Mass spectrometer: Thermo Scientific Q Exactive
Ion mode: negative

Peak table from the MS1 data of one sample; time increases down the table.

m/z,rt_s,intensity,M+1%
553.989,1030,1.3e6,-
106.041,1030,8.0e5,-
430.983,1030,3.4e5,-
83.025,1030,3.1e5,-
139.729,1030,2.8e5,-
142.323,1030,2.8e5,-
345.220,1030,2.6e5,-
548.957,1030,2.6e5,-
142.074,1030,7.2e5,-
562.971,1030,5.6e5,-
635.964,1030,5.4e5,-
645.964,1030,3.0e5,-
962.048,1030,2.8e5,-
833.983,1030,2.8e5,-
551.448,1030,2.8e5,-
509.987,1030,2.7e5,-
512.986,1031,1.1e6,-
305.228,1031,7.9e5,-
714.956,1031,6.8e5,-
347.021,1031,6.2e5,-
647.972,1031,5.2e5,-
674.037,1031,4.1e5,-
726.978,1031,3.5e5,-
181.087,1031,3.5e5,-
99.038,1031,3.2e5,-
800.472,1031,2.9e5,-
658.500,1031,2.6e5,-
373.011,1031,9.2e5,-
639.956,1031,4.6e5,-
927.966,1031,3.9e5,-
721.959,1031,5.7e5,-
710.973,1031,4.4e5,-
915.488,1031,4.4e5,-
447.968,1031,2.9e5,-
804.464,1031,2.5e5,-
934.953,1031,2.3e5,-
291.008,1032,1.2e6,-
494.996,1032,3.6e5,-
616.987,1032,3.6e5,-
794.965,1032,2.9e5,-
106.041,1032,8.8e5,-
688.974,1032,6.2e5,-
308.031,1032,5.2e5,-
180.932,1032,3.2e5,-
511.027,1032,2.8e5,-
493.492,1032,4.8e5,-
769.022,1032,4.2e5,-
897.947,1032,2.6e5,-
636.465,1032,2.6e5,-
167.065,1032,2.4e5,-
778.936,1032,2.4e5,-
696.990,1033,1.5e6,-
603.974,1033,5.7e5,-
521.970,1033,5.0e5,-
387.317,1033,4.5e5,-
115.076,1033,3.8e5,-
561.976,1033,3.7e5,-
636.043,1033,2.6e5,-
143.108,1033,2.4e5,-
223.148,1033,9.1e5,-
224.999,1033,8.6e5,-
803.962,1033,5.0e5,-
451.989,1033,3.3e5,-
841.471,1033,2.9e5,-
98.975,1033,2.7e5,-
720.951,1033,2.5e5,-
645.477,1033,2.4e5,-
844.964,1033,1.2e6,-
82.003,1033,6.9e5,-
860.996,1033,6.4e5,-
541.979,1033,5.4e5,-
852.952,1033,4.2e5,-
673.028,1033,4.0e5,-
546.474,1033,4.0e5,-
331.000,1033,2.9e5,-
344.813,1033,2.9e5,-
591.971,1033,2.7e5,-
697.961,1033,2.2e5,-
680.958,1033,1.5e6,-
762.962,1033,1.3e6,-
510.025,1033,1.1e6,-
792.482,1033,7.6e5,-
717.966,1033,6.8e5,-
885.966,1033,5.5e5,-
796.959,1033,4.4e5,-
390.001,1033,3.7e5,-
412.992,1033,3.5e5,-
792.981,1033,3.4e5,-
592.978,1033,3.1e5,-
638.949,1033,2.9e5,-
210.000,1033,2.8e5,-
651.012,1033,2.8e5,-
652.962,1033,2.7e5,-
594.990,1034,1.2e6,-
553.960,1034,3.1e5,-
209.004,1034,9.7e5,-
576.999,1034,6.0e5,-
612.002,1034,5.2e5,-
706.487,1034,4.6e5,-
881.972,1034,3.9e5,-
554.991,1034,3.7e5,-
774.976,1034,3.6e5,-
139.731,1034,2.3e5,-
756.982,1034,2.1e5,-
926.967,1034,1.1e6,-
304.818,1034,8.1e5,-
632.952,1034,5.7e5,-
386.734,1034,4.5e5,-
904.984,1034,3.8e5,-
534.994,1034,3.8e5,-
712.964,1034,3.5e5,-
688.945,1034,3.4e5,-
934.954,1034,3.2e5,-
779.963,1034,2.5e5,-
222.892,1035,9.4e5,-
669.479,1035,6.9e5,-
587.475,1035,6.1e5,-
594.962,1035,5.1e5,-
429.024,1035,4.7e5,-
776.009,1035,4.2e5,-
729.976,1035,3.6e5,-
624.484,1035,4.2e5,-
728.023,1035,3.3e5,-
919.990,1035,3.0e5,-
886.469,1035,2.7e5,-
183.014,1035,3.1e5,-
280.979,1036,6.8e5,-
570.987,1036,4.3e5,-
845.965,1036,3.9e5,-
920.044,1036,3.1e5,-
833.484,1036,5.4e5,-
759.962,1036,3.7e5,-
726.980,1036,3.6e5,-
127.997,1037,1.4e6,-
223.148,1037,9.5e5,-
305.228,1037,8.0e5,-
644.975,1037,6.5e5,-
694.505,1037,4.9e5,-
606.971,1037,4.1e5,-
858.011,1037,3.3e5,-
443.997,1037,2.6e5,-
606.942,1037,2.1e5,-
223.123,1037,1.4e6,-
305.188,1037,1.3e6,-
118.970,1037,8.3e5,-
387.262,1037,6.9e5,-
635.963,1037,6.7e5,-
142.074,1037,4.5e5,-
120.035,1037,4.4e5,-
651.011,1037,4.1e5,-
469.345,1037,3.5e5,-
615.955,1037,2.9e5,-
605.017,1037,2.8e5,-
630.959,1037,2.5e5,-
486.984,1037,2.3e5,-
811.948,1037,2.3e5,-
833.983,1037,3.1e5,-
292.003,1037,2.7e5,-
142.086,1037,2.7e5,-
863.005,1037,3.2e5,-
156.998,1037,3.2e5,-
529.970,1037,3.0e5,-
78.959,1038,1.1e6,-
686.477,1038,2.9e5,-
198.976,1038,4.5e5,-
639.956,1038,3.5e5,-
262.877,1038,3.4e5,-
763.462,1038,3.2e5,-
879.546,1038,3.0e5,-
860.938,1038,1.9e5,-
386.786,1038,1.4e6,-
791.982,1038,1.2e6,22
468.708,1038,6.1e5,-
554.015,1038,5.3e5,-
389.006,1038,4.4e5,-
550.622,1038,3.4e5,-
759.965,1038,3.2e5,-
493.995,1039,1.3e6,-
141.967,1039,7.4e5,-
699.000,1039,5.9e5,-
386.735,1039,5.1e5,-
444.985,1039,3.5e5,-
513.489,1039,3.5e5,-
878.961,1039,3.1e5,-
142.320,1039,2.8e5,-
621.999,1039,2.5e5,-
222.892,1039,9.6e5,-
304.819,1039,8.5e5,-
717.017,1039,4.8e5,-
715.540,1039,4.3e5,-
673.997,1039,2.9e5,-
82.003,1039,6.4e5,-
554.991,1039,3.2e5,-
734.967,1039,3.0e5,-
526.988,1039,2.7e5,-
681.961,1039,2.0e5,-
822.980,1040,7.3e5,-
624.984,1040,4.5e5,-
893.953,1040,2.8e5,-
778.934,1040,2.7e5,-
